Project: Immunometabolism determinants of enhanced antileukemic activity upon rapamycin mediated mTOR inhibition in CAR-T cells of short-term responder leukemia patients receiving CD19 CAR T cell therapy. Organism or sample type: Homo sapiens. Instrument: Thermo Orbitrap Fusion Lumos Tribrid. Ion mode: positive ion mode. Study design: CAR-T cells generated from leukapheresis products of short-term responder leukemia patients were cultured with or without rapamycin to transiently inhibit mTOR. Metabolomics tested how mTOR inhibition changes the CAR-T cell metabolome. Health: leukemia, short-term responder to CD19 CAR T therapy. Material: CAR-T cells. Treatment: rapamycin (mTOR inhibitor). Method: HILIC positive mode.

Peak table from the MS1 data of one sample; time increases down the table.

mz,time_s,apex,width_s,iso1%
218.0337,852,2.2e5,73,-
259.9604,854,1.2e5,13,-
215.0114,857,1.5e5,82,-
125.1074,858,5.0e5,9,-
130.1591,858,3.0e5,9,-
124.0869,858,2.7e5,5,-
201.9963,858,1.2e5,9,-
124.0243,859,5.4e5,41,-
102.1277,862,4.8e5,5,-
163.9685,862,3.9e5,37,-
130.1590,862,2.9e5,5,-
125.1074,862,5.0e5,4,-
167.9641,863,1.4e5,39,-
102.1277,866,4.3e5,3,-
97.9913,867,4.4e5,3,-
165.9654,868,2.2e5,36,-
278.9541,868,2.0e5,78,-
102.1277,869,4.7e5,4,-
130.1590,869,3.3e5,11,-
206.9919,869,1.7e5,35,-
104.9923,870,5.6e5,41,-
124.0869,871,2.6e5,9,-
204.9948,871,3.1e5,40,-
104.9923,873,6.3e5,29,-
106.0862,873,5.6e5,22,-
102.1277,873,5.0e5,3,-
335.9467,873,1.9e5,66,-
166.0547,873,1.3e5,18,-
195.1228,874,1.2e6,131,-
83.0604,874,8.8e5,7,-
143.9948,874,1.9e5,84,-
186.9954,874,2.1e5,47,-
124.0868,875,2.5e5,2,-
181.0329,875,4.0e5,72,-
125.1073,876,6.1e5,17,-
262.9816,876,5.0e5,69,-
102.1277,876,4.6e5,4,-
305.9671,876,1.6e5,73,-
239.1491,877,2.0e5,94,-
89.0597,877,1.6e5,87,-
151.0966,877,8.6e5,116,-
97.9913,877,4.5e5,14,-
315.9641,878,1.8e5,69,-
297.9913,878,6.5e5,66,-
98.9752,878,3.3e5,34,-
338.9675,878,2.9e5,65,-
199.9990,878,2.5e5,45,-
256.9646,878,1.7e5,66,-
354.9401,878,1.7e5,69,-
199.0390,879,3.6e5,96,-
124.0869,879,2.7e5,5,-
198.9512,879,1.4e5,125,-
268.9986,880,2.3e5,46,-
149.0598,880,1.6e5,73,-
180.9786,882,1.1e6,86,4
280.9543,883,1.7e5,81,-
311.1856,883,1.4e5,40,-
185.0214,883,1.7e5,107,-
242.9827,883,1.6e5,75,-
179.0354,884,8.4e5,83,-
217.1048,884,4.3e5,86,-
124.0868,884,2.4e5,4,-
158.9725,884,1.2e5,39,-
74.0964,884,1.0e6,28,-
162.0087,884,1.8e5,40,-
102.1277,885,4.8e5,10,-
139.0180,886,2.7e5,45,-
124.0869,886,2.5e5,7,-
106.0862,887,5.2e5,2,-
228.1960,887,2.4e5,61,-
198.9894,887,1.9e5,70,-
182.0319,887,4.6e5,111,-
173.0785,888,3.2e5,68,-
106.0862,889,5.1e5,2,-
168.1230,889,2.3e5,97,-
142.0349,890,3.8e5,12,-
222.0055,890,1.9e5,23,-
122.0964,890,1.8e5,122,-
106.0862,891,5.1e5,5,-
102.1277,891,4.6e5,3,-
223.1178,891,1.6e5,87,-
97.9913,892,4.2e5,3,-
178.1228,892,2.1e5,87,-
240.1444,892,1.5e5,89,-
74.0964,893,1.0e6,8,-
125.1073,893,6.8e5,20,-
118.1226,893,4.4e5,20,-
250.1781,893,1.2e5,22,-
130.1590,894,4.0e5,23,-
124.0869,894,2.8e5,4,-
196.1262,894,1.1e5,62,-
102.1277,895,4.5e5,3,-
139.0180,895,2.6e5,11,-
338.3419,895,1.4e5,17,-
156.9777,896,1.5e5,5,-
106.0863,897,5.0e5,5,-
97.9913,897,3.9e5,2,-
98.9752,897,3.1e5,5,-
288.2536,897,2.9e5,149,-
102.1277,898,4.9e5,5,-
74.0964,899,9.8e5,6,-
130.1591,899,4.4e5,2,11
97.0760,900,3.1e5,59,-
101.1072,900,1.9e5,2,-
74.0600,901,5.1e5,4,-
196.1191,901,4.1e5,9,-
113.0708,901,2.7e5,3,-
115.0865,901,1.8e5,3,-
111.0791,901,1.7e5,8,-
129.1021,901,4.4e5,3,-
127.0865,901,4.0e5,3,-
130.1338,901,3.6e5,2,-
114.0661,901,2.3e5,4,-
99.0682,902,3.9e5,7,-
100.0392,902,3.3e5,3,-
123.0553,902,2.1e5,83,-
84.0444,902,1.6e5,4,-
197.1033,903,1.1e6,7,-
101.1072,903,3.5e5,3,-
87.0553,903,3.3e5,5,-
114.1025,903,4.7e5,4,-
117.1021,903,2.9e5,4,-
86.0964,903,1.6e5,5,-
125.0820,903,1.3e5,6,-
119.0815,904,8.4e5,4,-
89.0709,904,6.1e5,4,-
99.0915,904,5.7e5,4,-
115.0865,904,4.5e5,3,-
102.0549,904,1.0e6,5,-
130.1338,904,7.7e5,3,-
86.0600,904,5.4e5,6,-
104.0706,904,4.5e5,15,-
109.0760,904,4.1e5,4,-
88.0950,904,3.9e5,3,-
80.1310,904,3.4e5,7,-
98.0760,904,1.9e5,5,-
147.1128,904,1.5e5,15,-
97.0761,905,7.4e5,5,-
117.0658,905,3.8e5,6,-
72.0682,905,7.0e5,6,-
99.0790,906,8.0e5,5,-
102.0549,906,7.9e5,3,-
114.0661,906,3.9e5,5,-
95.0604,906,3.9e5,14,-
239.1140,906,3.3e5,11,-
97.0635,906,2.6e5,3,-
96.0682,906,2.0e5,12,-
121.0635,906,1.9e5,7,-
80.0494,906,1.7e5,9,-
81.0447,906,1.4e6,8,-
179.0928,906,1.2e6,16,-
125.0838,906,9.5e5,3,7
163.0978,906,9.5e5,6,7
130.0974,906,7.6e5,7,-
139.0740,906,5.5e5,6,-
109.0760,906,4.9e5,2,-
110.0713,906,4.4e5,7,-
153.0771,906,3.0e5,12,-
111.0665,906,3.0e5,10,-
202.1086,906,2.3e5,17,18
161.0821,906,1.9e5,14,-
121.0842,906,1.4e5,23,-
129.1022,907,8.2e5,6,12
99.0916,907,7.0e5,3,8
87.0553,907,4.4e5,5,-
75.0552,907,3.7e5,8,-
76.0393,907,2.2e5,10,-
130.0862,908,1.4e5,12,-
72.0807,909,1.2e6,11,-
113.1073,909,1.0e6,7,-
129.1022,909,8.3e5,3,-
127.0865,909,7.7e5,8,6
87.0553,909,5.9e5,3,-
86.0600,909,5.6e5,6,-
88.0950,909,4.8e5,6,-
117.0658,909,4.2e5,11,-
86.0794,909,2.9e5,14,-
126.0934,909,1.8e5,4,-
114.0913,909,1.7e5,52,-
101.0665,909,1.4e5,9,-
97.0760,909,1.3e6,5,-
130.0974,909,1.1e6,6,-
99.0916,909,8.5e5,4,7
74.0600,909,7.4e5,10,-
101.1073,909,6.9e5,7,-
115.0866,909,5.9e5,6,-
125.0707,909,3.6e5,13,-
112.0950,909,3.0e5,11,-
76.0757,909,1.6e5,14,-
105.1022,909,1.5e5,13,-
118.0863,909,1.2e5,21,-
124.0767,910,2.0e5,5,-
129.1021,912,8.2e5,3,-
127.0864,912,6.9e5,3,-
101.1073,912,6.0e5,2,-
70.0651,912,3.2e5,11,-
113.0709,912,1.0e6,10,-
76.0393,912,2.7e5,7,-
124.0976,912,1.6e5,16,-
72.0682,913,5.9e5,5,-
98.9753,913,3.8e5,7,-
84.0556,913,3.6e5,9,-
176.1183,913,1.3e5,9,-
81.0447,913,1.2e6,9,-
125.0838,913,1.1e6,8,-
124.0924,913,7.7e5,5,16
355.0699,913,5.2e5,12,-
84.0807,913,3.8e5,8,-
82.0525,913,3.0e5,4,-
81.0699,913,2.7e5,14,-
114.0734,913,2.4e5,6,-
106.0777,913,2.3e5,6,-
153.1274,913,2.2e5,13,-
91.0542,913,2.1e5,14,-
124.0953,913,1.9e5,5,-
124.0985,913,1.7e5,4,-
137.0948,913,1.6e5,11,-
110.0712,914,7.5e5,6,-
109.0760,914,6.9e5,8,-
74.0600,914,6.7e5,2,-
115.0865,914,5.5e5,5,-
95.0603,914,3.7e5,2,-
102.0913,914,2.9e5,20,-
297.0827,914,1.4e5,10,-
102.0549,915,9.1e5,9,-
124.0939,915,3.4e5,7,-
100.0631,915,1.3e6,2,-
98.9753,916,6.1e5,3,-
120.1019,916,1.4e5,19,-
136.0617,917,3.1e5,11,-
84.0556,918,7.1e5,5,-
72.0682,918,5.2e5,6,-
86.0836,918,4.6e5,3,-
75.0553,918,3.9e5,11,-
82.0526,918,3.8e5,4,-
95.0855,918,2.2e5,18,-
107.0600,918,1.7e5,2,-
356.0704,918,1.7e5,11,-
137.1325,918,1.4e5,18,-
142.0975,919,1.5e6,4,4
88.0756,919,1.5e6,2,-
101.1073,919,1.5e6,2,7
128.0818,919,1.2e6,5,6
115.0866,919,1.2e6,4,5
74.0600,919,1.2e6,4,-
127.0865,919,1.1e6,4,10
165.1135,919,1.1e6,5,11
140.1182,919,9.9e5,4,-
152.1183,919,9.8e5,4,9
169.1448,919,9.7e5,5,7
136.0869,919,9.6e5,5,-
86.0600,919,9.4e5,5,-
144.1132,919,9.0e5,4,-
145.0972,919,8.6e5,5,-
169.1084,919,7.6e5,5,-
70.0651,919,7.4e5,4,-
154.0975,919,7.1e5,4,11
117.1022,919,7.0e5,4,-
157.1084,919,6.6e5,5,-
144.0768,919,6.5e5,4,-
95.0604,919,6.5e5,4,-
154.1339,919,6.4e5,4,-
156.1131,919,6.3e5,5,-
117.0659,919,6.0e5,5,-
167.0928,919,5.9e5,4,-
115.1230,919,5.8e5,3,-
143.0816,919,5.8e5,5,-
100.0869,919,5.8e5,4,-
125.1072,919,5.6e5,5,-
96.0808,919,5.5e5,3,-
179.1292,919,5.4e5,4,-
82.0651,919,5.3e5,5,-
125.0708,919,5.2e5,3,-
84.0444,919,5.1e5,5,-
86.0964,919,5.0e5,4,-
158.0924,919,4.9e5,5,-
84.0808,919,4.9e5,5,-
142.1339,919,4.9e5,4,-
183.1241,919,4.8e5,4,-
181.1448,919,4.8e5,4,-
114.0662,919,4.5e5,5,-
89.1073,919,4.2e5,3,-
181.1085,919,4.2e5,4,-
214.9876,919,4.1e5,10,-
168.1131,919,4.1e5,4,-
139.0741,919,4.0e5,3,-
132.1131,919,3.9e5,4,-
156.1495,919,3.9e5,3,-
206.1400,919,3.7e5,4,-
173.1397,919,3.7e5,4,-
100.0757,919,3.7e5,5,-
171.1605,919,3.6e5,5,-
80.0495,919,3.5e5,5,-
156.0768,919,3.5e5,5,-
94.0651,919,3.4e5,4,-
127.1229,919,3.4e5,5,-
141.1135,919,3.3e5,4,-
190.1088,919,3.0e5,5,-
96.0556,919,2.8e5,5,-
166.0975,919,2.8e5,5,-
195.1238,919,2.8e5,5,-
116.1182,919,2.8e5,4,-
73.0760,919,2.7e5,4,-
137.1074,919,2.7e5,3,-
185.1397,919,2.6e5,5,-
170.1288,919,2.6e5,4,-
131.0815,919,2.6e5,7,-
146.1288,919,2.5e5,3,-
98.0964,919,2.4e5,3,-
139.1230,919,2.4e5,4,-
100.0505,919,2.4e5,5,-
131.1179,919,2.4e5,5,-
170.0924,919,2.4e5,3,-
108.0556,919,2.4e5,6,-
193.1448,919,2.3e5,4,-
195.1605,919,2.3e5,4,-
129.0658,919,2.3e5,3,-
191.1291,919,2.3e5,4,-
210.1349,919,2.2e5,4,-
172.1081,919,2.2e5,4,-
157.1448,919,2.1e5,4,-
183.1605,919,2.1e5,3,-
210.1713,919,2.1e5,5,-
184.1081,919,2.0e5,5,-
152.0818,919,2.0e5,5,-
160.1080,919,2.0e5,4,-
208.1192,919,1.9e5,5,-
165.0771,919,1.9e5,5,-
139.0866,919,1.8e5,4,-
146.0924,919,1.8e5,5,-
166.1339,919,1.8e5,5,-
141.1022,919,1.8e5,4,-
198.1350,919,1.7e5,5,-
197.1397,919,1.7e5,4,-
183.0877,919,1.7e5,4,-
220.1557,919,1.7e5,5,-
144.1495,919,1.6e5,3,-
212.1506,919,1.6e5,5,-
116.0706,919,1.6e5,21,-
107.0855,919,1.5e5,15,-
185.1034,919,1.5e5,5,-
168.1496,919,1.5e5,3,-
157.0972,919,1.3e5,5,-
102.0662,919,1.2e5,5,-
222.1714,919,1.2e5,5,-
199.1189,919,1.2e5,4,-
120.0556,919,1.2e5,6,-
105.0659,919,1.2e5,5,-
199.1554,919,1.2e5,6,-
133.0971,919,1.2e5,4,-
187.1553,919,1.2e5,6,-
135.0765,919,1.2e5,4,-
105.0699,919,1.2e5,5,-
213.1346,919,1.2e5,6,-
199.1693,919,1.1e5,9,-
81.0447,919,1.4e6,3,6
138.1026,919,1.4e6,3,-
122.0713,919,1.4e6,5,-
167.1291,919,1.1e6,5,8
150.1026,919,8.6e5,3,9
194.1401,919,7.8e5,5,11
171.1241,919,6.4e5,4,-
137.0822,919,6.0e5,5,-
139.0978,919,5.9e5,3,-
155.0928,919,5.8e5,5,-
192.1244,919,5.6e5,5,-
149.0822,919,4.4e5,5,-
180.1244,919,4.1e5,5,-
138.0662,919,3.2e5,5,-
115.0502,919,3.1e5,4,-
98.0601,919,2.6e5,5,-
164.1183,919,2.4e5,4,-
158.1288,919,2.4e5,4,-
109.1012,919,2.3e5,11,-
116.0818,919,2.1e5,4,-
204.1243,919,2.0e5,5,-
124.0507,919,2.0e5,4,-
148.0870,919,2.0e5,4,-
194.1036,919,1.7e5,5,-
298.2741,919,1.6e5,4,-
141.0658,919,1.5e5,21,-
86.0731,919,1.5e5,4,-
224.1506,919,1.5e5,4,-
233.1511,919,1.4e5,4,-
220.1194,919,1.4e5,4,-
159.0765,919,1.3e5,4,-
219.1354,919,1.2e5,5,-
166.1086,919,1.2e5,5,-
222.1351,919,1.2e5,5,-
98.9753,920,8.4e5,3,-
136.0215,920,3.9e5,18,-
182.0925,920,2.4e5,5,-
208.1557,920,2.3e5,5,-
354.3364,920,2.0e5,5,-
176.0931,920,1.7e5,5,-
171.1379,920,1.2e5,14,-
182.1401,920,1.2e5,5,-
196.1557,920,3.9e5,5,-
178.1088,920,3.3e5,5,-
177.1135,920,3.3e5,5,-
193.1084,920,1.5e5,4,-
115.0754,920,1.3e5,9,-
203.0325,920,1.3e5,6,-
125.0960,920,1.3e5,4,-
134.0712,920,1.2e5,5,-
139.1118,920,1.2e5,15,-
235.1672,921,1.4e5,5,-
80.1310,922,4.3e5,16,-
